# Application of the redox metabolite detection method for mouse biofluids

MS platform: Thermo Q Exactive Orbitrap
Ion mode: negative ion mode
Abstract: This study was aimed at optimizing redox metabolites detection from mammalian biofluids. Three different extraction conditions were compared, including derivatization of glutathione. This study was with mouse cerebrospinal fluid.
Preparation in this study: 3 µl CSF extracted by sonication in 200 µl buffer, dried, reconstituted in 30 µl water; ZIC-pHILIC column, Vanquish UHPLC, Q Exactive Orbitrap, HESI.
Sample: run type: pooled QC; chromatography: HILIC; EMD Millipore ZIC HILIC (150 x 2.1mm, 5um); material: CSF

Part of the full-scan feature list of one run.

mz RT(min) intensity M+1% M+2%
276.987 8.81 2.6e5 - -
321.985 8.81 2.4e5 - -
572.001 8.81 1.9e5 - -
592.981 8.81 1.4e5 - -
398.956 8.81 1.2e5 - -
331.072 8.81 8.1e4 - -
118.041 8.81 7.2e4 - -
277.995 8.81 6.9e4 - -
155.108 8.81 6.7e4 - -
428.933 8.81 6.6e4 - -
171.066 8.81 6.2e4 - -
135.045 8.81 5.7e4 - -
365.975 8.81 5.2e4 - -
119.050 8.81 4.5e4 - -
349.059 8.84 3.3e5 12 -
165.019 8.84 2.8e5 - -
110.025 8.84 2.2e5 - -
371.024 8.84 7.1e4 - -
134.047 8.84 6.8e4 - -
98.025 8.84 6.0e4 - -
353.993 8.84 4.9e4 - -
343.042 8.84 4.3e4 - -
93.001 8.84 4.2e4 - -
242.221 8.84 4.0e4 - -
192.023 8.86 4.4e5 - -
389.034 8.86 1.6e5 26 -
327.033 8.86 1.1e5 21 -
348.063 8.86 9.1e4 - -
130.062 8.86 7.4e4 - -
334.076 8.86 6.8e4 - -
363.055 8.86 6.1e4 - -
241.145 8.86 3.5e4 - -
370.060 8.86 3.5e4 - -
394.064 8.86 3.4e4 - -
119.035 8.89 5.4e5 - -
189.004 8.89 4.6e5 - -
372.031 8.89 4.0e5 - -
363.074 8.89 2.9e5 13 -
349.042 8.89 1.3e5 - -
116.983 8.89 1.3e5 - -
84.009 8.89 1.2e5 - -
570.046 8.89 1.1e5 - -
587.028 8.89 9.1e4 - -
362.078 8.89 9.0e4 - -
278.002 8.89 7.8e4 - -
407.045 8.89 6.9e4 27 -
305.051 8.89 6.6e4 - -
345.045 8.89 4.4e4 - -
323.062 8.89 4.3e4 - -
485.206 8.89 3.9e4 - -
260.992 8.91 5.9e5 - -
319.048 8.91 4.1e5 - -
363.038 8.91 3.2e5 17 -
276.987 8.91 3.0e5 - -
278.998 8.91 2.9e5 - -
416.947 8.91 2.7e5 - -
350.975 8.91 2.6e5 - -
321.985 8.91 2.6e5 - -
347.043 8.91 2.0e5 - -
229.986 8.91 1.9e5 - -
362.993 8.91 1.9e5 - -
592.980 8.91 1.7e5 - -
391.033 8.91 1.3e5 23 -
332.062 8.91 1.2e5 - -
539.024 8.91 1.2e5 - -
364.991 8.91 1.1e5 - -
398.956 8.91 1.1e5 - -
362.052 8.91 1.0e5 - -
390.049 8.91 9.5e4 15 -
318.052 8.91 9.1e4 - -
614.963 8.91 8.7e4 - -
587.049 8.91 8.7e4 - -
409.044 8.91 8.7e4 - -
346.047 8.91 5.8e4 - -
127.004 8.91 4.4e5 - -
365.036 8.91 3.7e5 17 -
201.021 8.91 3.2e5 - -
218.031 8.91 2.2e5 - -
277.943 8.91 1.6e5 - -
88.988 8.91 1.3e5 - -
357.028 8.91 1.2e5 - -
235.170 8.91 8.6e4 - -
392.064 8.91 8.1e4 - -
312.172 8.91 6.4e4 - -
394.052 8.91 6.4e4 - -
340.203 8.91 6.3e4 - -
453.015 8.91 4.8e4 - -
280.236 8.91 4.6e4 - -
88.040 8.94 2.4e5 - -
161.046 8.94 1.5e5 - -
72.993 8.94 1.3e5 - -
469.211 8.94 1.2e5 - -
121.029 8.96 4.3e5 - -
286.920 8.96 1.0e5 - -
442.184 8.96 7.1e4 - -
175.003 8.99 3.9e5 - -
233.155 8.99 2.0e5 4 -
168.082 8.99 1.5e5 - -
249.149 8.99 9.7e4 - -
362.078 8.99 9.7e4 - -
359.062 9.01 3.5e4 - -
175.007 9.01 5.7e5 - -
393.049 9.01 5.2e5 - -
112.988 9.01 5.2e5 - -
487.201 9.01 2.3e5 17 -
80.965 9.01 1.8e5 - -
374.054 9.01 1.3e5 - -
362.050 9.01 1.3e5 - -
436.023 9.01 9.6e4 - -
117.019 9.04 3.8e5 - -
86.001 9.04 3.6e5 - -
265.148 9.04 2.5e5 4 -
351.080 9.04 1.5e5 - -
373.028 9.04 1.5e5 - -
557.058 9.04 1.4e5 - -
542.064 9.04 1.3e5 - -
260.992 9.06 1.7e5 - -
276.987 9.06 7.4e4 - -
197.007 9.06 5.0e5 - -
572.058 9.06 2.1e5 - -
174.997 9.09 5.2e5 - -
234.992 9.09 4.4e5 - -
571.054 9.11 6.3e5 - -
393.014 9.11 4.8e5 - -
565.037 9.11 3.5e5 - -
437.020 9.11 2.6e5 - -
543.060 9.11 1.9e5 - -
386.066 9.11 1.5e5 - -
520.034 9.11 1.4e5 - -
400.999 9.11 1.3e5 - -
376.006 9.13 4.1e4 - -
86.001 9.14 4.8e5 - -
131.035 9.14 3.6e5 - -
157.014 9.14 3.0e5 - -
375.015 9.14 2.0e5 - -
390.049 9.14 1.3e5 - -
539.026 9.14 1.3e5 - -
257.981 9.16 4.8e5 - -
570.998 9.16 4.7e5 30 -
276.987 9.16 4.0e4 - -
549.058 9.16 4.4e5 29 -
73.029 9.16 4.1e5 - -
389.014 9.16 3.7e5 - -
350.050 9.16 3.5e5 - -
300.040 9.16 3.4e5 - -
426.938 9.16 3.2e5 10 5
229.976 9.16 2.8e5 - -
501.216 9.16 2.5e5 - -
441.180 9.16 2.4e5 - -
535.075 9.16 2.3e5 - -
322.022 9.16 2.2e5 4 -
515.232 9.16 1.8e5 - -
392.052 9.16 1.6e5 - -
297.153 9.16 1.6e5 - -
332.062 9.16 1.5e5 - -
390.998 9.16 1.5e5 - -
245.971 9.18 3.4e4 - -
83.014 9.19 4.5e5 - -
220.179 9.19 3.4e5 - -
363.074 9.19 1.5e5 - -
394.017 9.19 1.5e5 - -
128.035 9.21 4.0e5 - -
233.155 9.21 1.4e5 - -
354.065 9.21 1.3e5 - -
591.945 9.21 1.2e5 - -
419.010 9.21 1.1e5 - -
115.076 9.23 4.6e5 - -
406.009 9.23 4.4e5 21 -
129.092 9.23 1.9e5 - -
396.998 9.23 1.4e5 - -
228.205 9.23 1.2e5 - -
257.981 9.26 4.2e5 - -
573.031 9.26 1.9e5 - -
396.970 9.26 1.4e5 - -
473.186 9.26 1.3e5 - -
259.984 9.26 1.2e5 - -
572.994 9.26 1.0e5 - -
502.219 9.26 9.1e4 - -
127.051 9.28 4.2e5 - -
369.057 9.28 1.5e5 - -
223.028 9.28 1.2e5 - -
374.054 9.28 1.1e5 - -
381.025 9.28 1.1e5 - -
298.047 9.28 7.9e4 - -
284.267 9.28 6.8e4 - -
227.202 9.31 2.9e5 - -
96.977 9.31 1.3e5 - -
239.060 9.31 1.1e5 - -
343.076 9.31 9.6e4 - -
305.052 9.31 7.4e4 - -
359.066 9.31 7.2e4 - -
297.153 9.31 7.2e4 - -
566.040 9.31 5.7e4 - -
519.095 9.31 5.3e4 - -
433.005 9.31 5.0e4 - -
387.068 9.31 4.5e4 - -
87.045 9.33 1.8e5 - -
769.071 9.33 1.7e5 - -
384.019 9.33 6.6e4 - -
331.072 9.33 5.4e4 - -
312.172 9.33 5.2e4 - -
317.032 9.33 4.3e4 - -
389.003 9.33 4.2e4 - -
337.998 9.35 1.2e5 - -
368.056 9.36 4.7e5 - -
138.020 9.36 4.0e5 - -
95.980 9.36 2.1e5 - -
319.048 9.36 1.6e5 - -
123.902 9.36 1.5e5 - -
309.019 9.36 1.3e5 - -
130.015 9.36 1.3e5 - -
539.024 9.36 1.1e5 - -
347.043 9.36 1.1e5 - -
381.982 9.36 8.8e4 - -
166.054 9.36 8.3e4 - -
227.071 9.36 5.8e4 - -
350.976 9.38 4.1e5 - -
321.985 9.38 2.9e5 - -
416.947 9.38 2.7e5 22 -
275.013 9.38 1.9e5 - -
592.980 9.38 1.9e5 - -
277.995 9.38 1.7e5 - -
398.956 9.38 1.7e5 - -
362.993 9.38 1.4e5 - -
275.980 9.38 1.0e5 - -
261.980 9.38 8.3e4 - -
335.043 9.38 7.5e4 - -
586.993 9.38 5.2e4 - -
339.057 9.38 4.2e4 - -
229.986 9.38 6.3e5 - -
276.987 9.38 6.1e5 - -
201.021 9.38 3.7e5 - -
364.991 9.38 3.1e5 - -
110.991 9.38 2.9e5 - -
278.998 9.38 2.8e5 - -
332.063 9.38 2.5e5 - -
122.991 9.38 2.0e5 - -
101.061 9.38 2.0e5 - -
72.993 9.38 1.9e5 - -
391.033 9.38 1.8e5 - -
116.983 9.38 1.6e5 - -
88.988 9.38 1.6e5 - -
365.976 9.38 1.2e5 - -
410.960 9.38 1.2e5 - -
614.964 9.38 1.2e5 - -
349.041 9.38 1.1e5 - -
279.939 9.38 1.1e5 - -
392.065 9.38 1.0e5 - -
207.014 9.38 9.6e4 - -
200.025 9.38 8.8e4 - -
390.049 9.38 7.9e4 - -
357.028 9.38 7.8e4 - -
128.007 9.38 7.5e4 - -
390.038 9.38 7.1e4 - -
326.188 9.38 6.7e4 - -
338.958 9.38 6.1e4 - -
389.053 9.38 4.7e4 - -
241.217 9.40 1.4e5 - -
74.991 9.41 1.1e5 - -
587.049 9.41 9.6e4 35 -
265.083 9.41 4.1e4 - -
356.976 9.41 3.8e4 - -
298.047 9.41 3.4e4 - -
317.032 9.41 3.4e4 - -
327.033 9.43 1.2e5 20 -
235.170 9.43 8.5e4 - -
224.083 9.43 5.9e4 - -
345.044 9.43 3.9e4 - -
341.109 9.46 1.8e5 - -
389.034 9.46 1.8e5 - -
93.034 9.46 1.6e5 - -
129.056 9.46 1.1e5 - -
407.045 9.46 6.6e4 - -
102.056 9.46 4.7e4 - -
362.993 9.48 1.1e5 - -
592.981 9.48 1.0e5 - -
213.982 9.48 9.1e4 - -
391.033 9.48 8.6e4 - -
319.048 9.48 8.1e4 - -
389.004 9.48 7.2e4 - -
365.975 9.48 6.0e4 - -
184.961 9.48 5.9e4 - -
278.947 9.48 5.2e4 - -
250.145 9.48 4.9e4 - -
292.965 9.48 4.8e4 - -
175.050 9.48 4.7e4 - -
145.123 9.48 4.3e4 - -
228.205 9.48 4.1e4 - -
93.019 9.48 4.0e4 - -
185.082 9.48 4.0e4 - -
337.089 9.48 3.8e4 - -
125.061 9.48 3.4e4 - -
155.071 9.48 3.4e4 - -
260.992 9.50 4.6e5 16 -
276.987 9.50 2.4e5 - -
229.987 9.50 2.4e5 - -
350.976 9.50 2.1e5 - -
321.985 9.50 1.6e5 - -
416.947 9.50 1.5e5 - -
277.995 9.50 1.1e5 - -
398.957 9.50 9.5e4 - -
303.975 9.50 7.9e4 - -
364.991 9.50 7.5e4 - -
275.979 9.50 7.4e4 - -
275.013 9.50 7.0e4 - -
261.980 9.50 5.2e4 - -
586.993 9.50 3.8e4 - -
365.993 9.50 3.8e4 - -
410.959 9.50 3.5e4 - -
155.000 9.51 2.2e5 - -
251.052 9.51 5.8e4 - -
371.066 9.51 5.7e4 - -
212.002 9.51 4.7e4 - -
137.024 9.51 4.3e4 - -
125.900 9.51 4.0e4 - -
107.050 9.51 3.9e4 - -
317.032 9.51 3.6e4 - -
593.037 9.51 3.4e4 - -
175.008 9.53 5.0e4 - -
136.040 9.53 4.4e4 - -
127.076 9.53 4.0e4 - -
103.999 9.56 3.9e4 - -
125.024 9.56 3.8e4 - -
134.047 9.56 3.6e4 - -
168.013 9.56 3.5e4 - -
321.047 9.58 4.2e4 - -
199.025 9.58 8.1e4 - -
166.054 9.58 7.1e4 - -
276.993 9.58 3.6e4 - -
426.937 9.61 3.0e5 - -
295.885 9.61 2.5e5 9 64
175.033 9.61 2.1e5 - -
308.981 9.61 1.1e5 - -
416.947 9.61 9.2e4 - -
364.991 9.61 5.7e4 - -
130.051 9.61 5.3e4 - -
350.976 9.61 4.9e4 - -
459.906 9.61 4.5e4 - -
161.046 9.61 4.3e4 - -
226.996 9.61 3.9e4 - -
299.880 9.63 4.1e4 - -
174.041 9.63 3.9e5 - -
225.099 9.63 7.7e4 - -
108.042 9.63 3.8e4 - -
194.082 9.63 3.7e4 - -
104.035 9.66 1.0e5 - -
166.054 9.66 8.7e4 - -
228.932 9.66 4.7e4 - -
172.143 9.66 3.6e4 - -
152.060 9.68 3.4e5 - -
74.994 9.68 5.1e4 - -
426.938 9.71 3.7e5 15 -
570.998 9.71 2.8e5 22 7
260.993 9.71 1.8e5 - -
374.042 9.71 1.1e5 - -
350.976 9.71 9.3e4 - -
416.947 9.71 9.2e4 - -
229.987 9.71 8.9e4 - -
276.987 9.71 7.5e4 - -
122.968 9.71 6.3e4 - -
321.985 9.71 5.7e4 - -
146.046 9.71 5.6e4 - -
592.981 9.71 5.5e4 - -
360.047 9.71 5.2e4 - -
198.954 9.71 4.7e4 - -
182.964 9.71 4.5e4 - -
105.936 9.71 4.1e4 - -
365.975 9.71 3.9e4 - -
159.066 9.71 3.9e4 - -
275.013 9.71 3.8e4 - -
398.956 9.71 3.5e4 - -
277.995 9.71 3.4e4 - -
180.958 9.71 3.4e4 - -
171.103 9.73 1.1e5 - -
156.943 9.73 8.1e4 - -
144.111 9.73 7.0e4 - -
200.174 9.73 5.2e4 - -
188.939 9.73 5.2e4 - -
435.079 9.73 4.2e4 - -
222.915 9.73 4.2e4 - -
366.068 9.73 3.7e4 - -
199.991 9.73 3.6e4 - -
258.921 9.73 3.5e4 - -
380.047 9.76 7.4e4 - -
169.087 9.76 4.8e4 - -
185.118 9.76 3.9e4 - -
261.073 9.78 1.0e5 - -
257.981 9.81 4.3e5 16 25
99.009 9.81 3.9e5 - -
351.057 9.81 3.0e5 - -
359.043 9.81 2.5e5 - -
426.938 9.81 1.8e5 - -
570.998 9.81 1.4e5 - -
373.039 9.81 1.3e5 - -
260.993 9.81 7.8e4 24 -
320.062 9.81 6.9e4 - -
358.047 9.81 6.4e4 - -
132.030 9.81 4.6e4 - -
171.066 9.81 4.6e4 - -
140.978 9.81 4.3e4 - -
